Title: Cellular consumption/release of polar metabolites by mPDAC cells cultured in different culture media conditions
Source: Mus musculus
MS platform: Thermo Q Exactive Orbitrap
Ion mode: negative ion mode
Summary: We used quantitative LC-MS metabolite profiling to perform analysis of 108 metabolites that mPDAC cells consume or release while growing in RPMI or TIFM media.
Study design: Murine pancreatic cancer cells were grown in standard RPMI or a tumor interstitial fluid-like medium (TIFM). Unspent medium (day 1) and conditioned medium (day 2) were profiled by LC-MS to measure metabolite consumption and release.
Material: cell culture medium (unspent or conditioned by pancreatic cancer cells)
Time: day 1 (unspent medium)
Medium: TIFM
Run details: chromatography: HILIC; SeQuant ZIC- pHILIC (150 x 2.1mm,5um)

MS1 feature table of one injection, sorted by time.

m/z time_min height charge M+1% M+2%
300.113 5.83 1.9e4 - - -
284.112 5.85 3.0e4 - - -
226.085 5.87 3.5e4 - - -
207.006 5.87 3.3e4 - - -
159.494 5.87 3.3e4 - - -
416.945 5.87 2.3e4 - - -
227.131 5.87 2.1e4 - - -
308.999 5.89 1.6e5 1 8 -
136.029 5.89 1.2e5 - - -
171.034 5.89 3.3e4 - - -
380.909 5.89 2.5e4 - - -
412.973 5.89 2.0e4 - - -
197.007 5.91 8.5e4 - - -
137.968 5.91 1.9e4 - - -
157.014 5.93 2.4e5 - - -
293.054 5.93 2.3e5 1 11 -
315.036 5.93 8.1e4 - - -
219.015 5.93 6.3e4 - - -
234.958 5.93 6.1e4 - - -
250.953 5.93 2.7e4 - - -
171.068 5.93 2.6e4 - - -
189.078 5.93 2.3e4 - - -
271.072 5.95 1.2e5 - - -
135.027 5.95 8.0e4 - - -
298.071 5.95 3.0e4 - - -
135.018 5.95 2.1e4 - - -
116.026 5.95 2.1e4 - - -
310.996 5.99 2.0e4 - - -
159.439 6.01 1.9e4 - - -
348.956 6.03 7.3e4 - - -
444.944 6.03 5.7e4 - - -
443.948 6.03 2.7e4 - - -
272.974 6.03 1.9e4 - - -
81.047 6.05 3.0e4 - - -
287.992 6.07 1.0e5 - - -
269.981 6.07 6.4e4 - - -
447.954 6.07 3.9e4 - - -
271.977 6.07 3.7e4 - - -
384.521 6.07 2.2e4 - - -
291.998 6.09 2.6e5 - - -
76.971 6.09 1.7e5 - - -
273.988 6.09 1.5e5 - - -
369.977 6.09 1.1e5 - - -
156.965 6.09 1.1e5 - - -
214.020 6.09 7.1e4 - - -
291.002 6.09 6.0e4 - - -
298.916 6.09 5.8e4 - - -
365.970 6.09 5.7e4 - - -
272.991 6.09 5.0e4 - - -
207.079 6.09 4.9e4 - - -
226.077 6.09 4.8e4 - - -
201.059 6.09 4.0e4 - - -
289.988 6.09 4.0e4 - - -
368.980 6.09 3.6e4 - - -
232.615 6.09 3.4e4 - - -
271.348 6.09 3.2e4 - - -
262.992 6.09 3.2e4 - - -
230.014 6.09 3.0e4 - - -
81.197 6.09 2.3e4 - - -
366.966 6.11 1.9e5 1 23 17
159.495 6.11 9.1e4 - - -
122.969 6.11 5.6e4 - - -
217.113 6.11 5.3e4 - - -
288.110 6.11 4.6e4 - - -
469.732 6.11 3.9e4 - - -
436.949 6.11 3.0e4 - - -
138.972 6.11 2.9e4 - - -
290.985 6.11 2.7e4 - - -
108.137 6.11 2.4e4 - - -
89.033 6.13 1.9e5 - - -
187.050 6.13 1.3e5 - - -
136.108 6.13 1.1e5 - - -
423.983 6.13 7.7e4 - - -
117.035 6.13 5.6e4 - - -
340.994 6.13 5.2e4 - - -
90.019 6.13 4.8e4 - - -
184.063 6.13 4.4e4 - - -
266.128 6.13 4.1e4 - - -
74.843 6.13 3.3e4 - - -
523.368 6.13 3.2e4 - - -
384.524 6.13 2.8e4 - - -
204.069 6.13 2.8e4 - - -
146.693 6.13 2.4e4 - - -
553.760 6.15 5.7e4 - - -
637.983 6.15 5.5e4 - - -
159.553 6.15 5.1e4 - - -
350.364 6.15 4.3e4 - - -
197.960 6.15 4.2e4 - - -
115.603 6.15 3.6e4 - - -
168.752 6.15 3.4e4 - - -
188.436 6.15 3.4e4 - - -
85.201 6.15 3.3e4 - - -
287.175 6.15 3.3e4 - - -
506.356 6.15 3.1e4 - - -
98.817 6.15 3.1e4 - - -
165.602 6.15 3.0e4 - - -
144.137 6.15 2.8e4 - - -
213.024 6.15 2.6e4 - - -
167.031 6.15 2.5e4 - - -
260.911 6.15 2.3e4 - - -
